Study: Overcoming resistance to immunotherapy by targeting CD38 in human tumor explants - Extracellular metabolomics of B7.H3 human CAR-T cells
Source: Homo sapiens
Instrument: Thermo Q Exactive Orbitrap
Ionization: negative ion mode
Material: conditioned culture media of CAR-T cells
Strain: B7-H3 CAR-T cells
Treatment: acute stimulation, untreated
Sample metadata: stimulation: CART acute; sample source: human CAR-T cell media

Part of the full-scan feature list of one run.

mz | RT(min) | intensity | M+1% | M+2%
228.969 | 17.69 | 3.2e5 | - | -
803.071 | 17.71 | 1.9e6 | - | -
873.714 | 17.71 | 1.6e6 | - | -
296.918 | 17.71 | 1.6e6 | - | -
825.061 | 17.71 | 1.5e6 | 128 | -
813.736 | 17.71 | 1.5e6 | - | -
648.118 | 17.71 | 1.3e6 | - | -
852.722 | 17.71 | 1.1e6 | - | -
188.956 | 17.71 | 1.1e6 | - | -
917.700 | 17.71 | 9.5e5 | - | -
167.960 | 17.71 | 8.6e5 | - | -
392.854 | 17.71 | 6.8e5 | - | -
788.092 | 17.71 | 5.6e5 | - | -
957.184 | 17.71 | 5.3e5 | - | -
966.013 | 17.73 | 2.3e6 | - | -
508.834 | 17.73 | 2.0e6 | - | -
190.954 | 17.73 | 1.8e6 | - | -
389.876 | 17.73 | 1.6e6 | - | -
205.965 | 17.73 | 1.2e6 | - | -
705.773 | 17.73 | 1.1e6 | - | -
73.978 | 17.73 | 1.0e6 | - | -
161.976 | 17.73 | 9.3e5 | - | -
416.898 | 17.73 | 9.1e5 | - | -
377.902 | 17.73 | 7.7e5 | - | -
245.958 | 17.73 | 6.5e5 | - | -
803.746 | 17.73 | 6.4e5 | - | -
87.974 | 17.73 | 5.9e5 | - | -
162.904 | 17.73 | 5.0e5 | - | -
162.983 | 17.73 | 4.3e5 | - | -
162.937 | 17.73 | 3.5e5 | - | -
866.720 | 17.74 | 2.4e6 | - | -
362.891 | 17.74 | 1.6e6 | - | -
315.401 | 17.74 | 1.4e6 | - | -
768.083 | 17.74 | 1.3e6 | - | -
895.704 | 17.74 | 1.3e6 | - | -
697.106 | 17.74 | 1.0e6 | - | -
468.854 | 17.74 | 8.4e5 | - | -
833.743 | 17.74 | 7.2e5 | - | -
70.311 | 17.74 | 6.7e5 | - | -
485.853 | 17.74 | 5.4e5 | - | -
331.893 | 17.74 | 5.2e5 | - | -
822.754 | 17.74 | 5.0e5 | - | -
145.979 | 17.74 | 4.5e5 | - | -
135.045 | 17.74 | 3.6e5 | - | -
683.776 | 17.76 | 1.9e6 | 72 | -
271.937 | 17.76 | 1.8e6 | - | -
719.096 | 17.76 | 1.8e6 | 83 | -
156.955 | 17.76 | 1.8e6 | - | -
732.427 | 17.76 | 1.7e6 | - | -
888.042 | 17.76 | 1.6e6 | - | -
335.397 | 17.76 | 1.4e6 | - | -
323.905 | 17.76 | 1.4e6 | - | -
923.363 | 17.76 | 1.2e6 | - | -
100.001 | 17.76 | 1.0e6 | - | -
311.929 | 17.76 | 9.8e5 | - | -
874.049 | 17.76 | 9.7e5 | - | -
162.969 | 17.76 | 9.3e5 | - | -
207.953 | 17.76 | 8.9e5 | - | -
739.428 | 17.76 | 8.3e5 | - | -
434.855 | 17.76 | 7.8e5 | - | -
294.918 | 17.76 | 7.3e5 | - | -
646.788 | 17.76 | 6.8e5 | - | -
966.348 | 17.76 | 6.7e5 | - | -
85.752 | 17.76 | 5.8e5 | - | -
87.972 | 17.76 | 5.7e5 | - | -
811.737 | 17.76 | 5.7e5 | - | -
93.861 | 17.76 | 5.0e5 | - | -
93.859 | 17.76 | 4.4e5 | - | -
83.725 | 17.76 | 4.2e5 | - | -
150.962 | 17.76 | 4.0e5 | - | -
97.525 | 17.76 | 3.1e5 | - | -
580.812 | 17.78 | 2.4e6 | - | -
878.211 | 17.78 | 2.4e6 | 65 | -
767.750 | 17.78 | 2.1e6 | - | -
303.908 | 17.78 | 2.0e6 | - | -
860.384 | 17.78 | 1.8e6 | 89 | -
162.965 | 17.78 | 1.8e6 | - | -
979.345 | 17.78 | 1.6e6 | - | -
951.191 | 17.78 | 1.5e6 | 108 | -
91.639 | 17.78 | 1.5e6 | - | -
183.983 | 17.78 | 1.4e6 | - | -
91.637 | 17.78 | 1.4e6 | - | -
984.175 | 17.78 | 1.4e6 | 76 | -
855.728 | 17.78 | 1.3e6 | - | -
790.074 | 17.78 | 1.3e6 | - | -
270.942 | 17.78 | 1.3e6 | - | -
354.892 | 17.78 | 9.6e5 | - | -
76.200 | 17.78 | 9.6e5 | - | -
838.728 | 17.78 | 9.6e5 | - | -
655.290 | 17.78 | 9.5e5 | - | -
76.198 | 17.78 | 8.8e5 | - | -
845.395 | 17.78 | 8.8e5 | 203 | -
73.977 | 17.78 | 8.5e5 | - | -
103.411 | 17.78 | 7.7e5 | - | -
547.325 | 17.78 | 7.5e5 | - | -
168.961 | 17.78 | 4.7e5 | - | -
228.839 | 17.78 | 4.5e5 | - | -
146.979 | 17.78 | 4.2e5 | - | -
73.727 | 17.78 | 3.4e5 | - | -
803.405 | 17.80 | 1.6e6 | - | -
343.896 | 17.80 | 1.5e6 | - | -
817.399 | 17.80 | 1.4e6 | - | -
909.035 | 17.80 | 1.4e6 | - | -
204.970 | 17.80 | 1.4e6 | - | -
931.023 | 17.80 | 1.4e6 | - | -
190.943 | 17.80 | 1.1e6 | - | -
82.975 | 17.80 | 9.8e5 | - | -
70.313 | 17.80 | 9.1e5 | - | -
972.684 | 17.80 | 9.0e5 | - | -
782.078 | 17.80 | 8.7e5 | - | -
482.870 | 17.80 | 8.7e5 | - | -
708.274 | 17.80 | 5.4e5 | - | -
400.840 | 17.82 | 2.1e6 | - | -
256.926 | 17.82 | 2.0e6 | - | -
400.895 | 17.82 | 1.9e6 | - | -
692.783 | 17.82 | 1.4e6 | - | -
387.878 | 17.82 | 1.4e6 | - | -
334.879 | 17.82 | 1.3e6 | - | -
420.863 | 17.84 | 1.0e6 | - | -
931.358 | 17.84 | 9.8e5 | - | -
732.761 | 17.84 | 9.6e5 | - | -
103.413 | 17.84 | 9.2e5 | - | -
165.973 | 17.84 | 8.8e5 | - | -
865.726 | 17.84 | 6.8e5 | - | -
211.952 | 17.84 | 6.8e5 | - | -
586.817 | 17.84 | 5.6e5 | - | -
306.921 | 17.84 | 5.1e5 | - | -
789.740 | 17.86 | 2.3e6 | - | -
162.954 | 17.86 | 2.1e6 | - | -
294.920 | 17.86 | 1.7e6 | - | -
838.393 | 17.86 | 1.4e6 | - | -
746.754 | 17.86 | 1.1e6 | - | -
268.938 | 17.86 | 8.0e5 | - | -
867.221 | 17.86 | 7.7e5 | - | -
761.256 | 17.86 | 7.4e5 | - | -
944.358 | 17.86 | 7.2e5 | - | -
102.990 | 17.86 | 7.2e5 | - | -
655.790 | 17.86 | 7.1e5 | - | -
376.887 | 17.86 | 5.6e5 | - | -
540.818 | 17.86 | 4.9e5 | - | -
378.902 | 17.86 | 4.8e5 | - | -
403.876 | 17.86 | 3.2e5 | - | -
351.889 | 17.86 | 3.0e5 | - | -
162.967 | 17.88 | 2.3e6 | - | -
189.942 | 17.88 | 2.0e6 | - | -
124.001 | 17.88 | 1.8e6 | - | -
242.944 | 17.88 | 4.3e5 | - | -
916.035 | 17.88 | 3.5e5 | - | -
417.861 | 17.90 | 7.7e5 | - | -
230.947 | 17.90 | 3.9e5 | - | -
590.814 | 17.92 | 1.4e6 | - | -
334.869 | 17.92 | 5.4e5 | - | -
400.840 | 17.95 | 1.0e6 | - | -
228.947 | 17.95 | 6.6e5 | - | -
187.960 | 17.95 | 3.1e5 | - | -
958.677 | 17.97 | 8.1e5 | - | -
808.063 | 17.97 | 6.0e5 | - | -
674.269 | 17.97 | 5.8e5 | 104 | -
843.384 | 17.97 | 5.6e5 | - | -
168.973 | 17.97 | 4.6e5 | - | -
373.884 | 17.97 | 4.5e5 | - | -
228.839 | 17.97 | 3.4e5 | - | -
737.416 | 17.97 | 3.1e5 | - | -
174.954 | 17.97 | 2.6e5 | - | -
779.733 | 17.99 | 1.8e6 | - | -
905.692 | 17.99 | 8.9e5 | - | -
938.677 | 17.99 | 7.6e5 | - | -
727.251 | 17.99 | 7.1e5 | 69 | -
759.409 | 17.99 | 5.4e5 | - | -
724.086 | 17.99 | 5.0e5 | - | -
188.930 | 17.99 | 4.3e5 | - | -
166.961 | 17.99 | 3.5e5 | - | -
726.749 | 18.01 | 2.6e6 | 19 | -
567.801 | 18.01 | 2.5e6 | 17 | -
746.745 | 18.01 | 2.4e6 | - | -
587.797 | 18.01 | 1.7e6 | - | -
799.728 | 18.01 | 1.4e6 | - | -
302.890 | 18.01 | 1.4e6 | - | -
832.713 | 18.01 | 1.2e6 | - | -
774.729 | 18.01 | 6.5e5 | - | -
621.285 | 18.01 | 6.1e5 | - | -
641.282 | 18.01 | 6.0e5 | 103 | -
232.924 | 18.01 | 5.5e5 | - | -
694.265 | 18.01 | 4.2e5 | - | -
818.717 | 18.01 | 4.1e5 | - | -
394.860 | 18.01 | 3.8e5 | - | -
554.812 | 18.01 | 3.4e5 | - | -
946.666 | 18.03 | 2.1e6 | 17 | 21
461.836 | 18.03 | 1.7e6 | - | -
668.763 | 18.03 | 1.3e6 | - | -
409.356 | 18.03 | 1.2e6 | - | -
376.370 | 18.03 | 9.8e5 | - | -
924.682 | 18.03 | 7.6e5 | - | -
534.813 | 18.03 | 6.6e5 | - | -
893.683 | 18.03 | 6.2e5 | - | -
670.761 | 18.03 | 5.8e5 | - | -
514.818 | 18.03 | 3.7e5 | - | -
800.231 | 18.03 | 3.6e5 | - | -
342.882 | 18.05 | 1.7e6 | - | -
648.767 | 18.05 | 1.7e6 | 40 | -
681.754 | 18.05 | 1.5e6 | 23 | -
575.788 | 18.05 | 1.4e6 | 16 | -
500.823 | 18.05 | 1.3e6 | - | -
701.750 | 18.05 | 1.3e6 | - | -
595.784 | 18.05 | 1.3e6 | 24 | -
356.374 | 18.05 | 1.3e6 | - | -
754.734 | 18.05 | 1.1e6 | - | -
787.719 | 18.05 | 7.2e5 | - | -
807.716 | 18.05 | 6.3e5 | - | -
815.702 | 18.05 | 5.9e5 | - | -
542.801 | 18.05 | 4.8e5 | - | -
868.685 | 18.05 | 3.9e5 | - | -
100.989 | 18.05 | 3.9e5 | - | -
322.886 | 18.05 | 3.0e5 | - | -
496.825 | 18.05 | 2.8e5 | - | -
606.788 | 18.05 | 2.7e5 | - | -
629.272 | 18.05 | 2.4e5 | - | -
312.893 | 18.05 | 2.2e5 | - | -
383.855 | 18.07 | 2.5e6 | 27 | -
856.676 | 18.07 | 1.9e6 | 16 | -
469.823 | 18.07 | 1.3e6 | - | -
962.641 | 18.07 | 1.3e6 | - | -
583.775 | 18.07 | 9.4e5 | - | -
603.771 | 18.07 | 9.3e5 | - | -
98.024 | 18.07 | 8.6e5 | - | -
742.722 | 18.07 | 7.6e5 | - | -
684.738 | 18.07 | 7.2e5 | - | -
762.720 | 18.07 | 6.8e5 | - | -
113.035 | 18.07 | 5.7e5 | - | -
417.343 | 18.07 | 5.0e5 | - | -
364.361 | 18.07 | 3.4e5 | - | -
848.689 | 18.07 | 3.1e5 | - | -
82.030 | 18.07 | 2.8e5 | - | -
750.712 | 18.09 | 1.7e6 | - | -
636.758 | 18.09 | 1.4e6 | 30 | -
689.741 | 18.09 | 1.2e6 | 23 | -
656.754 | 18.09 | 1.0e6 | 32 | -
477.810 | 18.09 | 9.7e5 | - | -
611.760 | 18.09 | 7.1e5 | 43 | -
717.723 | 18.09 | 7.0e5 | - | -
664.741 | 18.09 | 6.2e5 | - | -
795.706 | 18.09 | 6.1e5 | - | -
978.613 | 18.09 | 6.1e5 | - | -
697.728 | 18.09 | 5.9e5 | - | -
580.771 | 18.09 | 5.2e5 | - | -
758.698 | 18.09 | 4.1e5 | - | -
790.703 | 18.09 | 3.2e5 | - | -
293.898 | 18.09 | 3.0e5 | - | -
803.692 | 18.09 | 3.0e5 | - | -
378.865 | 18.09 | 2.5e5 | - | -
288.895 | 18.11 | 1.8e6 | - | -
328.888 | 18.11 | 1.6e6 | - | -
516.797 | 18.11 | 1.0e6 | - | -
591.761 | 18.11 | 6.3e5 | - | -
705.715 | 18.11 | 5.6e5 | - | -
686.738 | 18.11 | 3.5e5 | - | -
558.776 | 18.11 | 3.3e5 | - | -
752.710 | 18.11 | 2.9e5 | - | -
725.711 | 18.11 | 2.8e5 | - | -
778.695 | 18.11 | 2.8e5 | - | -
262.916 | 18.11 | 2.5e5 | - | -
286.916 | 18.11 | 2.4e5 | - | -
371.846 | 18.13 | 1.9e6 | 25 | -
222.923 | 18.13 | 1.7e6 | - | -
660.719 | 18.13 | 1.7e6 | - | -
872.650 | 18.13 | 1.1e6 | - | -
766.685 | 18.13 | 1.1e6 | 16 | 32
391.842 | 18.13 | 1.0e6 | 27 | -
485.797 | 18.13 | 7.1e5 | - | -
700.713 | 18.13 | 6.8e5 | - | -
599.748 | 18.13 | 4.8e5 | 54 | -
652.731 | 18.13 | 4.4e5 | - | -
425.330 | 18.13 | 4.4e5 | - | -
486.797 | 18.13 | 4.2e5 | - | -
619.746 | 18.13 | 3.8e5 | 49 | -
994.587 | 18.13 | 3.7e5 | - | -
622.764 | 18.13 | 3.6e5 | - | -
286.896 | 18.13 | 3.5e5 | - | -
874.649 | 18.13 | 3.3e5 | - | -
272.900 | 18.13 | 3.3e5 | - | -
811.679 | 18.13 | 3.1e5 | - | -
702.711 | 18.13 | 3.1e5 | - | -
206.928 | 18.13 | 3.1e5 | - | -
680.717 | 18.13 | 2.9e5 | - | -
566.762 | 18.13 | 2.9e5 | - | -
594.746 | 18.15 | 1.7e6 | - | -
493.784 | 18.15 | 7.2e5 | 38 | -
300.872 | 18.15 | 7.0e5 | - | -
888.624 | 18.15 | 7.0e5 | - | -
399.829 | 18.15 | 5.4e5 | - | -
662.718 | 18.15 | 4.6e5 | - | -
638.737 | 18.15 | 4.4e5 | - | -
607.735 | 18.15 | 4.2e5 | 59 | -
615.724 | 18.15 | 3.4e5 | - | -
596.744 | 18.15 | 3.4e5 | - | -
713.702 | 18.15 | 3.3e5 | - | -
218.926 | 18.15 | 2.8e5 | - | -
718.685 | 18.15 | 2.5e5 | - | -
244.895 | 18.15 | 2.4e5 | - | -
635.720 | 18.15 | 2.3e5 | - | -
156.952 | 18.17 | 2.4e6 | - | -
532.771 | 18.17 | 9.8e5 | - | -
440.802 | 18.17 | 9.2e5 | 45 | -
782.659 | 18.17 | 8.3e5 | - | -
610.722 | 18.17 | 8.3e5 | - | -
490.779 | 18.17 | 8.2e5 | - | -
379.833 | 18.17 | 7.7e5 | - | -
344.861 | 18.17 | 7.1e5 | - | -
716.686 | 18.17 | 4.8e5 | - | -
904.596 | 18.17 | 4.2e5 | - | -
410.833 | 18.17 | 3.8e5 | - | -
282.887 | 18.17 | 3.7e5 | - | -
627.733 | 18.17 | 3.4e5 | - | -
668.705 | 18.17 | 3.3e5 | - | -
204.903 | 18.17 | 3.1e5 | - | -
372.877 | 18.17 | 2.8e5 | - | -
774.673 | 18.17 | 2.7e5 | - | -
784.658 | 18.17 | 2.5e5 | - | -
688.703 | 18.17 | 2.4e5 | 69 | -
570.728 | 18.18 | 1.6e6 | - | -
304.869 | 18.18 | 1.4e6 | - | -
161.957 | 18.18 | 9.6e5 | - | -
676.695 | 18.18 | 8.9e5 | 19 | 38
548.745 | 18.18 | 6.9e5 | - | -
206.917 | 18.18 | 4.5e5 | - | -
798.633 | 18.18 | 4.5e5 | - | -
501.770 | 18.18 | 4.4e5 | - | -
920.571 | 18.18 | 3.5e5 | - | -
380.832 | 18.18 | 3.5e5 | - | -
360.836 | 18.18 | 3.2e5 | - | -
387.820 | 18.18 | 2.9e5 | - | -
612.720 | 18.18 | 2.6e5 | - | -
721.689 | 18.18 | 2.5e5 | - | -
504.755 | 18.22 | 1.8e6 | - | -
506.753 | 18.22 | 5.7e5 | - | -
572.726 | 18.22 | 5.7e5 | - | -
426.807 | 18.22 | 5.4e5 | - | -
564.720 | 18.22 | 4.3e5 | - | -
654.711 | 18.22 | 4.1e5 | - | -
238.897 | 18.22 | 3.9e5 | - | -
442.781 | 18.22 | 3.8e5 | - | -
814.606 | 18.22 | 3.5e5 | - | -
404.825 | 18.22 | 3.2e5 | - | -
534.769 | 18.22 | 2.6e5 | - | -
623.711 | 18.22 | 2.4e5 | - | -
550.743 | 18.22 | 2.4e5 | - | -
282.902 | 18.22 | 2.3e5 | - | -
686.660 | 18.22 | 2.3e5 | - | -
72.969 | 18.24 | 2.5e6 | - | -
278.851 | 18.24 | 1.7e6 | - | -
320.843 | 18.24 | 1.2e6 | - | -
480.737 | 18.24 | 1.1e6 | - | -
400.789 | 18.24 | 7.7e5 | - | -
586.702 | 18.24 | 7.6e5 | - | -
520.729 | 18.24 | 7.2e5 | - | -
216.915 | 18.24 | 6.8e5 | - | -
692.668 | 18.24 | 5.2e5 | 34 | 51
196.906 | 18.24 | 4.7e5 | - | -
626.696 | 18.24 | 3.6e5 | - | -
522.727 | 18.24 | 2.9e5 | - | -
322.841 | 18.24 | 2.6e5 | - | -
588.699 | 18.24 | 2.5e5 | - | -
509.758 | 18.24 | 2.5e5 | - | -
416.763 | 18.24 | 2.3e5 | - | -
154.915 | 18.26 | 1.5e6 | - | -
482.735 | 18.26 | 4.2e5 | - | -
294.825 | 18.26 | 3.6e5 | - | -
456.776 | 18.26 | 2.5e5 | - | -
172.925 | 18.26 | 2.2e5 | - | -
118.957 | 18.28 | 1.8e6 | - | -
440.860 | 18.28 | 9.3e5 | - | -
97.984 | 18.28 | 5.0e5 | - | -
177.931 | 18.28 | 2.8e5 | - | -
202.940 | 18.28 | 2.8e5 | - | -
141.973 | 18.30 | 7.7e5 | - | -
119.001 | 18.30 | 4.8e5 | - | -
602.675 | 18.30 | 3.6e5 | - | -
708.642 | 18.30 | 2.7e5 | - | -
580.694 | 18.30 | 2.2e5 | - | -
74.968 | 18.30 | 2.2e5 | - | -
238.859 | 18.32 | 1.6e6 | - | -
292.827 | 18.32 | 1.1e6 | - | -
414.765 | 18.32 | 6.7e5 | - | -
200.903 | 18.32 | 5.2e5 | - | -
336.817 | 18.32 | 5.0e5 | - | -
260.905 | 18.32 | 3.2e5 | - | -
420.800 | 18.32 | 2.8e5 | - | -
156.913 | 18.32 | 2.5e5 | - | -
210.881 | 18.32 | 2.3e5 | - | -
298.861 | 18.32 | 2.3e5 | - | -
374.773 | 18.34 | 3.2e5 | - | -
496.711 | 18.36 | 2.5e5 | - | -
91.022 | 18.38 | 5.8e5 | - | -
116.928 | 18.42 | 3.0e5 | - | -
94.993 | 18.72 | 8.7e5 | - | -
416.841 | 18.78 | 6.8e5 | - | -
89.024 | 18.82 | 1.6e6 | - | -
94.993 | 18.90 | 8.9e5 | - | -
116.928 | 18.92 | 1.1e6 | - | -
456.834 | 18.92 | 3.1e5 | - | -
